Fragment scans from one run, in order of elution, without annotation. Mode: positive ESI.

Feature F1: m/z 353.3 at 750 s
195.0 158
235.0 301
253.0 174
270.4 40
291.0 31
317.1 58
321.2 31
335.1 999
336.3 48
337.7 49
343.6 72
352.9 157

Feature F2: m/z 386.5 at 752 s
156.0 85
188.0 305
189.0 36
204.9 217
227.0 46
261.0 31
361.3 999
362.2 31
369.1 41
370.4 236
377.1 687
377.7 274

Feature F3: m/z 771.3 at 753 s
360.0 139
545.2 510
738.7 65
739.3 999
752.4 41
753.4 44

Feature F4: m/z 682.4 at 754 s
351.0 999
351.9 754
368.0 515
369.3 512
386.3 323
441.4 406
486.2 381
591.2 306
601.5 499
612.5 400
622.0 667
623.4 377
639.3 593
646.4 400
650.0 500
652.9 496
660.5 360
663.0 719
664.1 786
665.4 369
668.9 658
669.6 360

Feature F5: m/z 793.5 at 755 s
452.2 42
475.5 39
533.4 999
534.4 272
535.3 65
536.3 33
567.3 56
676.3 240
677.5 102
694.6 32
708.4 39
734.9 161
735.5 332
736.5 149
743.5 40
750.2 47
761.4 49
775.3 46

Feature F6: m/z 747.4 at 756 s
335.0 162
520.1 999
521.2 225
619.3 41
714.3 950
715.4 389

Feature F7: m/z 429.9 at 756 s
176.2 254
316.5 149
329.2 122
347.2 672
348.3 146
361.3 271
365.9 180
369.6 162
384.0 192
391.3 421
393.4 383
397.3 351
399.5 231
404.9 159
407.7 293
408.6 279
409.3 180
411.1 999
412.2 744
413.1 229
420.0 334
420.7 308

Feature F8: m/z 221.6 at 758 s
95.0 75
99.9 999
106.9 44
118.9 69
120.7 43
133.6 37
150.2 42
154.0 35
161.1 65
165.0 50
178.3 32
179.1 65
181.8 48
186.2 31
192.5 47
194.0 223
198.7 59
202.7 260
203.5 39
204.2 98
206.1 69
216.7 53

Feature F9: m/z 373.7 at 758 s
138.1 214
170.0 422
226.7 161
243.3 93
255.3 79
256.3 36
273.1 93
274.3 39
275.1 70
313.0 43
334.7 204
337.1 44
338.2 97
341.6 69
348.6 716
350.7 48
354.6 72
355.2 404
356.2 99
357.8 999
364.3 150
365.1 36

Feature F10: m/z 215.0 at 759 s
127.1 31
130.9 73
133.1 43
143.0 59
144.9 34
152.1 88
157.7 363
158.8 999
169.2 31
171.2 169
173.1 205
186.1 139
186.9 67
193.6 38
194.3 79
197.2 287
202.7 130
205.8 42
210.4 134
215.2 83

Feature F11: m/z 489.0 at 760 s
250.0 31
280.3 136
355.2 999
359.0 199
373.3 35
397.1 31
413.1 57
416.0 32
427.3 46
439.0 41
444.7 51
445.3 491
456.0 176
457.2 315
462.3 34
470.3 58
471.2 76
472.5 84
474.0 42
475.0 34
476.5 35
479.4 53

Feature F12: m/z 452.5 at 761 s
280.2 434
281.3 43
292.1 176
420.2 999
421.2 221

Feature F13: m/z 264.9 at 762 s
121.1 335
135.1 507
157.9 346
183.0 233
193.3 999
195.1 426
209.2 406
218.5 570
219.1 250
222.1 212
228.8 231
232.9 228
237.0 545
238.6 241
241.7 339
242.7 214
246.8 899
247.7 367
250.9 256
251.9 303
256.9 223
264.6 337

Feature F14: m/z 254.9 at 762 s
80.7 185
110.9 193
120.2 314
168.3 108
170.3 185
171.0 467
172.2 115
177.6 434
185.0 999
192.8 253
196.9 407
211.2 360
213.1 151
219.0 285
220.2 126
226.9 499
237.1 989
238.6 112
239.6 130
240.3 139
241.1 111
250.9 245

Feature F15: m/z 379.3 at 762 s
138.0 41
170.0 162
188.0 394
204.8 338
227.1 35
303.1 36
343.8 33
347.1 36
354.2 999
363.2 213
370.1 867
370.9 63
371.8 31

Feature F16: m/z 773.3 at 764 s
360.0 101
361.0 87
545.1 194
546.1 501
547.2 115
740.3 999
741.3 255

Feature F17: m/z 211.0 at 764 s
68.8 36
80.7 114
104.9 42
108.9 83
127.0 60
137.0 63
141.1 74
147.2 36
154.8 342
158.0 85
165.2 94
166.9 159
169.0 208
174.9 47
183.1 260
188.5 32
192.9 999
207.1 60

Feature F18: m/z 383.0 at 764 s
219.1 48
242.9 112
265.0 140
329.0 54
345.1 101
347.0 999
364.8 127
365.5 67
374.0 58

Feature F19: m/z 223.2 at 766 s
78.7 116
80.9 203
93.0 170
94.9 287
96.9 999
107.0 109
135.0 137
137.1 193
140.9 214
149.0 329
153.0 216
165.0 96
167.1 110
174.6 113
177.0 942
181.0 452
192.6 101
194.9 253
205.1 820
206.3 154
211.1 160
219.9 124

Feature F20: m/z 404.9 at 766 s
137.0 107
214.1 806
242.2 153
243.0 101
300.8 108
320.7 104
321.3 92
330.6 99
335.3 98
346.0 94
354.7 165
363.6 102
368.5 247
369.2 999
373.3 275
374.9 157
376.6 394
380.6 100
382.4 259
386.9 973
387.9 168
396.1 89

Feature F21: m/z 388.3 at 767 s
149.0 42
156.0 38
162.9 35
188.0 73
189.1 57
190.1 69
191.1 37
207.0 112
276.2 33
318.8 35
361.8 44
362.6 472
363.2 103
366.2 31
369.9 94
370.9 39
371.8 134
372.9 43
378.1 58
378.9 999

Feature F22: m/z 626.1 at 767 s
402.1 999
525.3 46
564.3 35
567.0 48
568.1 32
590.4 35
593.1 89
594.1 73
595.1 36
598.4 44
607.1 48
608.1 201
611.5 90
617.9 100

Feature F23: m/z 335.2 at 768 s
135.9 76
136.9 85
149.1 68
181.0 56
187.4 56
197.1 68
203.2 88
216.1 76
221.3 72
223.1 97
237.1 87
250.4 53
275.1 67
276.5 127
281.2 208
288.8 123
293.4 81
299.1 605
316.6 128
317.2 999
318.5 168
326.3 310

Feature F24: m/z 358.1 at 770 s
121.0 130
187.9 394
188.9 137
191.2 268
205.0 119
205.8 300
213.8 268
225.8 125
242.2 113
244.4 125
283.1 110
288.0 107
299.3 228
301.9 317
314.4 182
330.2 146
332.6 260
334.6 310
340.2 999
341.4 162
342.7 252
356.1 190

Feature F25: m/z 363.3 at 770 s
193.0 367
221.0 253
233.0 135
247.0 402
247.9 54
250.1 105
264.9 346
266.4 51
287.0 135
293.0 763
294.2 96
298.7 58
305.1 89
313.1 228
314.8 49
330.6 126
331.3 234
332.5 75
333.2 403
334.2 55
345.0 999
346.1 166

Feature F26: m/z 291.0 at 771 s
147.0 63
148.6 35
156.9 35
159.2 59
161.1 35
175.0 37
177.1 83
179.1 35
189.0 66
190.9 33
197.1 193
203.5 46
207.1 70
217.0 42
219.1 39
227.1 31
233.2 99
237.2 48
255.1 305
264.2 40
273.1 999
282.4 49

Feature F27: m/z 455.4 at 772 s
249.0 136
260.9 125
283.1 183
292.2 130
308.1 171
309.0 157
334.9 156
340.6 251
363.5 132
367.3 118
387.1 134
391.8 114
397.2 999
402.0 106
419.1 635
423.4 281
425.3 176
427.4 127
437.1 911
438.2 267
446.3 283
447.2 241

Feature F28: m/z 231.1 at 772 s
133.2 84
146.7 133
156.8 125
161.1 121
171.1 132
173.0 105
174.8 266
177.3 74
185.2 108
187.4 98
188.1 143
189.2 311
198.5 81
202.0 144
203.0 138
213.0 999
214.0 119
214.9 110
220.6 75
222.1 89
223.4 73
227.3 73

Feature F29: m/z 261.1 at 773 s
121.0 131
134.0 209
139.9 217
160.6 303
163.3 140
164.1 195
186.7 474
196.5 394
199.1 193
203.3 207
207.4 219
210.9 292
218.3 285
219.2 621
225.2 339
230.7 230
232.9 387
243.0 999
246.0 244
249.6 405
251.3 481
252.1 531

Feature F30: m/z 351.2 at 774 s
160.0 41
206.2 54
215.1 42
216.9 41
220.9 40
233.1 192
241.0 54
251.0 99
268.6 42
272.9 64
279.1 43
282.1 49
300.7 73
315.0 131
328.2 76
333.0 999
333.8 70
334.5 121
335.9 60
337.0 66
341.7 66
343.3 59

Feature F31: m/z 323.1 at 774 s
119.0 61
134.9 85
161.0 67
170.9 65
175.1 66
195.2 61
212.4 86
231.3 68
233.2 60
239.1 59
245.2 66
255.1 245
273.2 992
279.4 81
281.0 74
286.7 222
287.3 141
291.1 523
305.1 999
305.8 111
307.1 251
313.1 66

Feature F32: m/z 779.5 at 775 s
519.4 123
521.4 140
522.3 64
533.4 110
535.3 88
536.4 67
553.3 130
559.4 70
567.4 99
657.3 167
658.4 61
662.3 428
663.5 181
673.2 88
678.4 62
694.4 62
720.7 99
721.3 999
722.3 322
734.3 53
747.3 363
748.5 102

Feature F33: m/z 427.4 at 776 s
137.0 112
147.4 47
237.1 48
256.1 51
272.9 145
273.7 50
291.1 999
293.3 51
328.2 96
340.9 51
347.1 497
348.1 130
383.7 51
389.1 61
391.3 291
392.2 130
395.1 237
408.9 241
410.0 117
410.8 48
411.6 138
413.3 50

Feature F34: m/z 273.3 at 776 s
116.9 81
131.0 142
145.0 176
157.0 75
159.1 150
169.0 63
171.0 193
173.1 89
181.1 72
185.0 216
187.0 113
195.0 107
199.0 197
205.1 43
209.1 84
211.1 115
213.1 296
227.1 220
231.0 84
237.1 495
245.0 42
255.1 999

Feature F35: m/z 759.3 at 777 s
360.0 161
361.1 197
362.1 32
374.0 32
375.0 45
514.1 37
531.0 160
532.0 307
533.1 101
545.1 81
546.1 273
547.1 55
726.3 999
727.4 408
740.3 241
741.3 96

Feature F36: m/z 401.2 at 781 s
144.0 156
170.1 320
187.8 263
204.1 198
204.8 176
205.8 58
221.1 291
243.2 85
283.1 75
299.7 93
330.8 65
338.1 63
347.5 92
349.7 75
351.1 60
365.3 260
369.1 543
382.2 97
383.2 161
385.1 912
386.2 61
392.0 999

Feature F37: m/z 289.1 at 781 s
100.0 87
128.9 65
130.9 66
155.0 48
187.0 113
188.1 92
197.1 78
205.1 240
211.2 70
215.1 208
217.1 75
220.5 46
223.1 339
225.0 73
230.1 51
231.1 52
234.9 46
239.0 169
253.1 186
271.1 999
274.0 71
280.0 47

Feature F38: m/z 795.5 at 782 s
533.5 102
534.4 138
535.3 66
536.3 123
537.4 49
567.3 65
568.4 120
672.4 76
676.3 82
677.3 520
678.3 152
679.5 45
688.4 71
695.3 55
709.4 63
735.4 215
736.4 999
737.5 357
738.3 105
749.3 50
762.4 164
763.5 44

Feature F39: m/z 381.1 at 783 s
137.9 37
156.0 64
170.0 102
187.9 159
189.0 89
190.0 125
199.4 37
205.0 118
205.9 46
207.0 166
341.5 37
345.2 124
348.3 329
349.2 56
355.5 175
356.2 39
362.4 37
363.4 92
364.4 999
365.2 90
370.9 40
371.8 83

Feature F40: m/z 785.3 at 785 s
360.1 112
545.2 481
753.3 999
767.3 53
768.3 36

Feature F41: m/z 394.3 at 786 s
114.0 75
156.1 40
170.2 59
188.0 252
189.1 96
205.0 192
206.0 57
240.8 38
274.2 45
313.6 54
329.7 46
334.3 59
356.9 64
361.6 40
362.3 56
368.7 999
370.0 34
376.0 63
377.5 152
378.4 171
384.3 98
384.9 858

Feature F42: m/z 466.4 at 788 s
280.1 105
336.2 93
402.2 319
403.3 68
434.2 999
435.3 218

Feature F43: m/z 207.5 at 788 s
88.7 100
105.0 74
108.9 89
121.1 82
123.0 61
135.0 193
136.5 159
147.0 252
149.1 72
150.4 82
151.0 192
160.7 79
161.5 93
165.0 379
171.0 146
178.9 340
179.9 138
189.0 999
190.1 95
192.2 236
198.6 131
204.4 270

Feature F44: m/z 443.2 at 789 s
205.1 182
282.1 999
306.1 160
385.2 74
407.1 202
425.1 354

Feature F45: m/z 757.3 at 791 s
360.1 120
373.9 54
527.1 49
530.2 77
531.0 119
545.1 293
559.2 138
644.2 39
724.4 98
725.3 999
738.2 180
739.2 228

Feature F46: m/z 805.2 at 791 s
371.1 57
393.4 41
394.1 47
437.9 33
515.1 32
564.3 60
578.6 171
579.3 403
652.2 67
660.2 39
695.8 86
697.3 46
728.5 40
740.5 33
744.6 33
747.1 56
760.2 64
766.4 43
771.6 37
773.3 999
786.3 217
787.4 85

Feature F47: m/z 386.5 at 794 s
138.0 122
169.5 46
170.1 592
171.0 34
187.9 917
189.1 95
198.9 38
204.9 555
205.9 55
226.9 222
227.8 35
273.0 58
284.3 54
354.3 999
355.4 48
356.2 49
361.5 55
370.1 759
370.9 334
377.2 80

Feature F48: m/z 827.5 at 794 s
620.5 32
637.5 54
720.3 33
722.5 999
723.5 351
738.5 35
766.5 343
767.4 167
769.2 39
777.6 85
792.6 41
793.4 606
794.4 174
795.3 49
796.4 85
809.3 51

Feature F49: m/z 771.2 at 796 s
373.9 188
527.2 40
545.1 999
739.2 975
753.4 82

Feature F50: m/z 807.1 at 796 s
394.0 42
579.2 193
580.1 415
581.3 68
774.3 999
775.4 239
788.3 46

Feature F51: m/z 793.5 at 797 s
531.4 47
533.4 207
534.7 68
535.4 180
536.3 78
567.3 217
568.4 43
671.4 101
676.4 606
677.3 238
687.3 113
692.4 48
694.4 88
695.5 43
708.5 99
720.4 60
734.8 361
735.4 999
736.5 511
750.3 59
761.4 196
762.5 86

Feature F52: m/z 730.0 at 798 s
335.3 200
397.5 212
427.2 241
503.2 232
504.2 532
542.4 294
552.1 398
594.0 174
597.2 301
615.3 296
630.0 193
657.1 266
662.9 197
669.4 199
683.1 187
693.1 312
694.5 283
696.5 175
697.4 782
698.5 648
711.4 999
712.3 874

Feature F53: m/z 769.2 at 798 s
358.1 111
543.1 427
737.3 999

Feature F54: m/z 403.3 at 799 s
162.7 153
163.9 344
189.1 120
223.2 241
272.2 608
273.1 918
281.4 132
289.3 261
290.1 231
290.9 202
303.2 198
318.4 98
348.7 215
365.0 350
367.1 187
371.4 96
373.1 113
374.5 117
385.3 650
386.2 276
387.3 327
393.6 999

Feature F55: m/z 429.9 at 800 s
136.7 44
211.9 35
250.5 43
301.3 32
344.2 53
347.1 999
348.2 163
349.2 86
375.4 32
376.4 37
383.3 42
393.4 59
394.2 41
398.2 44
401.7 48
411.2 323
412.3 129
420.1 143
420.8 68

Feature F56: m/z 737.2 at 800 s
671.6 343
672.4 999
673.3 326
718.3 85

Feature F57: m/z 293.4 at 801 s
88.9 148
94.9 63
109.0 67
135.0 36
136.9 184
149.0 45
205.1 56
275.3 169
276.2 999

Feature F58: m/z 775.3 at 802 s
361.0 30
362.0 63
363.1 56
546.2 37
547.1 152
548.1 223
561.3 101
562.1 126
742.3 999
743.3 138
756.3 41

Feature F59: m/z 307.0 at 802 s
172.5 322
173.2 334
174.9 290
184.2 297
195.0 377
199.0 450
208.4 320
221.1 327
227.1 383
252.6 739
256.9 421
261.3 920
271.2 691
275.0 500
279.0 508
288.6 995
289.3 805
290.2 999
291.7 312
292.8 531
297.6 521
307.1 460

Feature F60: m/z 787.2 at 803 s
374.0 83
375.1 85
559.1 378
560.1 866
561.2 61
753.7 86
754.3 999
755.4 87

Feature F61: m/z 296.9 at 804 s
99.9 366
141.9 47
180.6 52
188.0 555
189.0 84
204.9 999
206.0 149
260.9 319
262.0 88
274.9 106
277.6 30

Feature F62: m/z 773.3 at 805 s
360.0 66
361.1 57
374.0 38
545.2 129
546.1 220
547.3 47
559.0 111
560.1 326
561.2 86
740.3 999
741.3 306

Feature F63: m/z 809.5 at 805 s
547.6 87
548.5 124
549.3 87
550.3 177
551.3 68
581.3 46
582.3 133
686.5 95
690.6 155
691.4 519
692.3 210
693.3 55
702.4 91
707.5 46
709.4 82
723.5 78
749.7 277
750.5 999
751.4 379
752.4 116
776.4 160
777.4 65

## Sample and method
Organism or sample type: Hyalidium penicilliforme
Instrument: LTQ Advantage Max spectrometer
This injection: method: LTQ Advantage Max
Data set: Cyanobacteria, Hyalidium penicilliforme
Accession: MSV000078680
